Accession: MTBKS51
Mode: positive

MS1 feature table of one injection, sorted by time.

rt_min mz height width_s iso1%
4.19 741.218 4.3e1 3 -
4.20 484.191 1.5e2 3 -
4.20 128.956 9.2e1 63 -
4.22 182.984 5.0e1 6 -
4.25 648.078 1.4e2 3 47
4.25 617.152 3.9e1 3 -
4.26 340.165 8.7e1 3 -
4.27 127.044 5.1e1 3 -
4.27 377.055 4.7e1 4 -
4.29 449.111 9.8e1 3 -
4.30 154.996 5.8e1 7 -
4.30 111.987 4.7e1 14 -
4.34 235.628 1.2e2 2 -
4.35 741.221 5.6e1 4 -
4.35 154.993 5.4e1 3 -
4.36 575.181 6.2e1 4 33
4.38 182.980 5.7e1 4 -
4.41 443.303 1.3e2 3 32
4.41 102.017 4.9e1 39 -
4.43 452.034 1.1e2 4 -
4.43 536.002 8.4e1 3 56
4.43 240.076 7.9e1 3 -
4.43 422.030 7.4e1 4 -
4.43 118.036 7.2e1 4 -
4.43 533.007 6.3e1 2 -
4.43 177.059 5.3e1 3 -
4.43 517.031 3.8e1 3 -
4.44 130.070 1.7e2 3 13
4.44 421.020 1.3e2 4 -
4.44 535.004 8.8e1 5 -
4.44 206.057 8.2e1 4 -
4.46 799.342 1.4e2 3 60
4.48 512.215 3.9e1 2 -
4.53 130.972 1.4e2 90 -
4.53 154.995 6.0e1 23 -
4.54 440.120 1.6e2 2 44
4.55 225.154 1.1e2 3 -
4.55 189.133 4.8e1 4 -
4.58 633.081 5.5e1 5 -
4.58 287.065 4.5e1 3 -
4.59 632.089 1.4e2 3 -
4.59 674.119 1.1e2 3 -
4.59 1064.182 4.6e1 3 -
4.59 530.074 4.4e1 5 -
4.59 1065.206 4.1e1 2 -
4.60 529.069 4.1e1 3 -
4.64 503.195 1.0e2 3 -
4.68 219.108 8.2e1 3 -
4.69 783.313 5.0e1 3 -
4.69 111.989 4.3e1 14 -
4.71 374.154 7.3e1 3 -
4.71 410.033 4.6e1 4 -
4.72 182.981 5.2e1 5 -
4.77 325.117 5.8e1 3 -
4.77 343.125 5.5e1 4 -
4.78 355.124 7.3e1 6 -
4.79 441.139 1.6e2 4 -
4.79 472.072 5.8e1 3 46
4.79 457.121 5.5e1 3 -
4.79 111.986 4.5e1 6 -
4.80 154.996 5.0e1 4 -
4.86 350.016 1.7e2 5 -
4.86 619.077 9.9e1 4 -
4.86 739.083 9.5e1 4 -
4.86 229.981 9.3e1 6 -
4.86 776.091 4.3e1 5 -
4.86 988.189 3.9e1 3 79
4.87 1414.236 1.6e2 3 -
4.87 1386.285 1.0e2 3 -
4.87 1413.238 8.5e1 3 -
4.87 207.297 8.1e1 3 -
4.87 373.081 7.3e1 4 -
4.87 1019.230 7.1e1 2 -
4.87 1070.157 6.8e1 3 -
4.87 1038.262 5.9e1 2 -
4.87 503.125 5.2e1 4 -
4.87 700.638 5.1e1 3 -
4.87 602.074 4.2e1 4 -
4.87 1076.637 3.9e1 2 -
4.87 1400.229 3.8e1 3 -
4.88 325.064 2.0e2 4 -
4.88 517.138 1.7e2 5 -
4.88 1073.157 1.3e2 3 -
4.88 700.155 1.3e2 4 -
4.88 363.072 1.1e2 5 -
4.88 1059.151 1.1e2 3 -
4.88 733.092 9.3e1 4 -
4.88 545.135 8.5e1 4 -
4.88 665.136 6.9e1 4 -
4.88 663.127 6.4e1 3 55
4.88 531.115 5.9e1 3 -
4.88 589.124 5.2e1 4 -
4.88 396.021 4.9e1 4 -
4.88 1074.650 4.2e1 2 -
4.89 394.027 1.0e2 3 -
4.89 331.124 6.9e1 2 -
4.89 440.017 5.7e1 7 -
4.89 438.036 5.2e1 8 -
4.89 326.075 4.6e1 5 -
4.89 372.137 4.4e1 4 -
